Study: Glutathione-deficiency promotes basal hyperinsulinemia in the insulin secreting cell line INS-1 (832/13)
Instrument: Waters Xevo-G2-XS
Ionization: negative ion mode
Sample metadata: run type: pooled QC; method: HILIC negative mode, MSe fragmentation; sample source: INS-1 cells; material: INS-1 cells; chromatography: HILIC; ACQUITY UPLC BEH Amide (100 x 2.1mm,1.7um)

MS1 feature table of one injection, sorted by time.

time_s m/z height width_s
180 474.262 3.2e3 5
180 167.107 2.8e3 19
181 928.596 6.9e4 6
181 476.278 6.7e4 6
181 926.579 5.5e4 7
181 831.505 5.1e4 8
181 924.567 3.2e4 5
181 829.489 2.0e4 7
181 310.092 8.3e3 19
181 922.544 5.3e3 7
182 162.841 5.3e4 4
182 510.234 9.3e3 5
182 346.934 7.7e3 41
182 291.204 6.8e3 6
182 993.530 5.6e3 11
182 244.958 3.3e3 36
182 369.222 2.6e3 8
183 524.278 6.1e4 5
183 197.956 3.9e4 48
183 450.261 3.7e4 5
183 834.823 2.1e4 6
183 398.264 1.7e4 7
183 301.932 1.6e4 35
183 356.914 7.6e3 42
183 332.063 7.3e3 7
183 369.974 3.1e3 22
183 655.260 3.0e3 25
183 363.013 2.9e3 10
183 321.217 2.6e3 13
184 140.256 5.9e4 6
184 95.933 5.6e4 8
184 304.954 2.5e4 6
184 839.562 2.1e4 9
184 242.962 1.8e4 43
184 296.100 1.7e4 7
184 140.768 1.3e4 4
184 892.477 1.0e4 13
184 266.996 8.7e3 13
184 241.964 8.3e3 27
184 96.941 8.0e3 7
184 406.901 7.9e3 43
184 318.932 6.6e3 4
184 224.951 5.9e3 41
184 876.561 5.9e3 6
184 295.111 5.7e3 9
184 405.905 5.5e3 38
184 370.972 4.8e3 34
184 302.095 4.7e3 5
184 97.929 4.3e3 6
184 371.245 4.1e3 6
184 355.918 4.0e3 11
184 208.062 3.9e3 4
184 223.954 3.5e3 16
184 1037.551 3.3e3 10
184 254.937 2.8e3 14
184 76.021 2.5e3 4
184 242.101 2.5e3 18
185 812.543 3.2e4 8
185 895.567 2.9e4 5
185 258.056 2.6e4 3
185 224.067 2.5e4 3
185 199.953 1.8e4 48
185 200.952 1.2e4 47
185 326.964 5.6e3 37
185 365.016 4.0e3 5
185 823.538 3.2e3 7
185 413.001 2.8e3 15
185 407.899 2.8e3 21
187 867.544 6.5e4 4
187 937.582 1.5e4 4
187 935.567 1.5e4 3
187 987.505 8.3e3 6
187 368.996 5.6e3 10
187 316.168 5.0e3 7
187 295.107 3.7e3 15
187 137.035 2.8e3 4
188 285.127 5.9e4 4
188 843.540 4.5e4 6
188 943.498 3.2e4 4
188 786.528 2.6e4 7
188 979.472 2.1e4 7
188 941.494 1.8e4 7
188 758.499 1.7e4 7
188 989.526 1.6e4 4
188 977.460 1.0e4 5
188 988.521 9.2e3 4
188 235.074 8.8e3 11
188 788.540 8.3e3 9
188 1003.512 4.9e3 4
188 281.089 4.6e3 23
188 424.246 4.2e3 6
188 890.561 2.9e3 9
188 473.177 2.8e3 6
189 760.515 1.8e4 7
189 915.472 1.7e4 4
189 951.447 8.9e3 4
189 961.496 8.9e3 4
189 189.033 8.7e3 4
189 846.545 5.7e3 6
189 333.222 4.7e3 5
